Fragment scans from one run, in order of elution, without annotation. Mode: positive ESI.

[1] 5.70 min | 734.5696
mz | rel_int
---: | ---:
184.0715 | 6
219.1724 | 11
282.2778 | 7
300.2883 | 4
439.2069 | 3
536.5037 | 7
551.3344 | 3
554.5129 | 46
572.5233 | 100
583.3812 | 9
734.5674 | 69

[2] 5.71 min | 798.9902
mz | rel_int
---: | ---:
149.0235 | 9
167.0335 | 4
184.0710 | 8
219.1734 | 100
391.2818 | 22
554.5172 | 7
572.5234 | 8
599.4868 | 3
734.5749 | 12
784.5269 | 44
784.5753 | 40
784.6074 | 7

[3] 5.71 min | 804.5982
mz | rel_int
---: | ---:
184.0725 | 14
219.1739 | 94
220.1772 | 100
221.1801 | 40
222.1824 | 7
413.2663 | 4
414.2683 | 3
731.4714 | 4
787.5324 | 35

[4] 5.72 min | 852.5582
mz | rel_int
---: | ---:
69.0459 | 6
184.0727 | 7
219.1736 | 32
220.1767 | 33
221.1801 | 15
787.5290 | 13
804.5562 | 100
852.5586 | 79

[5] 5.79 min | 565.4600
mz | rel_int
---: | ---:
59.0621 | 34
120.9971 | 2
177.0887 | 3
401.3748 | 2
417.3497 | 2
429.3725 | 25
483.3440 | 6
489.3926 | 68
505.4378 | 2
509.1878 | 2
547.4412 | 7
547.5153 | 2
548.3381 | 5
548.3965 | 5
548.4166 | 3
565.4528 | 100

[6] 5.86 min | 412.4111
mz | rel_int
---: | ---:
57.0358 | 3
59.0518 | 7
87.0455 | 10
156.1390 | 10
175.1313 | 7
203.1313 | 5
212.2383 | 33
227.1985 | 37
395.2632 | 35
395.2879 | 11
412.4140 | 100

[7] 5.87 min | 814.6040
mz | rel_int
---: | ---:
184.0728 | 27
756.5519 | 84
780.5511 | 100
814.6038 | 17

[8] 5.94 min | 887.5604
mz | rel_int
---: | ---:
184.0733 | 56
341.3046 | 9
627.5331 | 100
703.5736 | 25
805.5597 | 3
887.5609 | 40

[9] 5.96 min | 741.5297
mz | rel_int
---: | ---:
162.9566 | 1
177.0915 | 1
184.0728 | 3
184.0863 | 1
221.1615 | 1
303.2330 | 1
350.3418 | 1
401.3727 | 1
429.3693 | 10
444.2298 | 2
445.3663 | 4
489.2917 | 1
489.3928 | 17
503.2892 | 1
558.4604 | 1
596.4732 | 1
682.4540 | 17
696.5507 | 1
703.5692 | 2
725.5533 | 1
726.5580 | 3
741.5269 | 100

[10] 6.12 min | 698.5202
mz | rel_int
---: | ---:
119.0865 | 20
547.3986 | 4
681.4715 | 100

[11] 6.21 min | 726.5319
mz | rel_int
---: | ---:
125.0001 | 3
184.0735 | 100
681.4667 | 4
717.5862 | 24
726.5294 | 13

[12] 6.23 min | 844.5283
mz | rel_int
---: | ---:
184.0736 | 19
832.5812 | 100
844.5217 | 16

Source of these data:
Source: Mus musculus
Study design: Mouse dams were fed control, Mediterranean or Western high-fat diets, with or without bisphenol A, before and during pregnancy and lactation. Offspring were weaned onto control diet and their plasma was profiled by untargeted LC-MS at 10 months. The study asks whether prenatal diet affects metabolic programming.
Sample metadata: time: 10 months; material: plasma; treatment: maternal control diet, no BPA
Data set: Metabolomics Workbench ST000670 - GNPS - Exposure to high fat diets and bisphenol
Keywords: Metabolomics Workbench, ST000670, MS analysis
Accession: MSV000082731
